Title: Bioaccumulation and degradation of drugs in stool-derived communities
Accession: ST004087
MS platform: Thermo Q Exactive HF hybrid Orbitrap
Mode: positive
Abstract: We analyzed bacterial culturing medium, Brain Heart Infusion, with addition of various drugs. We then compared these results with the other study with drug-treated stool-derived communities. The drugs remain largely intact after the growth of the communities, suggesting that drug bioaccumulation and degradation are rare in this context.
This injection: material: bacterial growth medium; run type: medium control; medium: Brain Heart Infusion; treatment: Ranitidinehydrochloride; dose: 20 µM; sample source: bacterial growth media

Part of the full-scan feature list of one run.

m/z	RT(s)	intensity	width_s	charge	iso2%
230.102	112	4.4e6	4	1	-
197.129	112	3.4e6	3	1	-
158.093	112	1.7e6	3	-	-
171.149	112	7.8e5	28	-	-
212.092	112	5.7e5	2	-	-
469.266	112	5.4e5	3	-	-
181.097	112	4.8e5	3	-	-
267.170	112	4.2e5	3	-	-
153.102	112	4.7e6	7	1	-
151.075	112	2.2e6	3	1	-
182.081	112	1.1e6	5	-	-
313.212	112	6.2e5	3	-	-
487.276	112	6.0e5	4	-	-
198.113	112	5.0e5	3	-	-
413.240	112	4.7e5	5	-	-
289.155	112	3.3e5	2	-	-
168.102	113	1.8e6	3	-	-
126.055	113	7.6e5	15	-	-
307.144	113	5.7e5	3	-	-
624.246	113	4.6e5	5	-	-
415.165	113	4.1e5	6	-	-
378.239	113	1.1e6	5	1	-
86.060	113	1.0e6	9	-	-
261.124	113	9.7e5	3	-	-
310.213	113	8.4e5	2	-	-
489.308	113	8.0e5	4	1	-
220.108	113	7.3e5	2	-	-
130.086	113	5.9e5	8	-	-
331.198	113	5.3e5	3	-	-
521.224	113	4.6e5	2	-	-
328.187	113	4.5e5	4	-	-
244.202	113	3.7e5	2	-	-
651.371	113	3.6e5	3	-	-
90.055	114	3.9e6	8	-	-
269.186	114	3.6e6	6	-	-
505.230	114	2.5e6	3	1	-
264.113	114	1.1e6	2	-	-
176.092	114	1.1e6	5	-	-
542.282	114	9.6e5	3	1	-
293.113	114	8.5e5	3	-	-
305.150	114	7.3e5	3	-	-
416.323	114	7.0e5	4	-	-
127.087	114	6.8e5	3	-	-
219.113	114	6.7e5	4	-	-
590.284	114	5.1e5	4	-	-
325.187	114	3.8e5	2	-	-
200.103	114	3.7e5	4	-	-
202.144	114	3.5e5	2	-	-
275.103	114	1.3e6	3	-	-
155.082	114	1.1e6	2	-	-
586.382	114	8.8e5	3	1	-
271.144	114	8.7e5	3	-	-
224.128	114	4.9e5	5	-	-
372.225	114	3.9e5	3	-	-
155.070	114	3.5e5	2	-	-
455.323	115	9.3e5	4	-	-
568.298	115	8.2e5	4	1	-
399.224	115	7.5e5	6	-	-
520.240	115	6.7e5	3	-	-
382.183	115	6.7e5	3	-	-
140.107	115	6.2e5	3	-	-
347.197	115	5.8e5	3	-	-
113.071	115	5.8e5	4	-	-
372.213	115	4.6e5	5	-	-
180.113	115	3.8e5	3	-	-
118.123	115	3.8e5	8	-	-
503.253	115	3.6e5	3	-	-
232.154	115	2.7e6	3	1	-
86.097	115	2.6e6	4	-	-
190.107	115	2.4e6	8	-	-
324.203	115	2.0e6	3	1	-
264.134	115	1.7e6	7	1	-
324.138	115	1.3e6	3	1	-
324.064	115	1.3e6	5	-	-
501.271	115	1.1e6	2	-	-
329.043	115	8.5e5	5	1	-
398.240	115	8.2e5	5	-	-
211.108	115	7.0e5	5	-	-
511.149	115	6.7e5	3	-	-
266.186	115	6.5e5	4	-	-
270.189	115	6.0e5	5	-	-
110.060	115	5.7e5	3	-	-
256.133	115	5.1e5	2	-	-
239.150	115	4.6e5	3	-	-
581.366	115	4.6e5	2	-	-
326.171	115	4.6e5	5	-	-
261.145	115	4.4e5	6	-	-
265.118	115	4.1e5	5	-	-
431.214	115	3.9e5	4	-	-
251.100	115	3.7e5	3	-	-
84.045	115	3.5e5	4	-	-
375.166	115	3.3e5	3	-	-
153.041	115	2.3e6	3	-	-
120.081	115	2.2e6	5	1	-
507.282	115	2.1e6	3	1	-
134.071	115	1.8e6	3	-	-
169.257	115	1.5e6	2	-	-
237.160	115	1.3e6	4	1	-
479.212	115	1.2e6	3	1	-
270.145	115	1.1e6	4	-	-
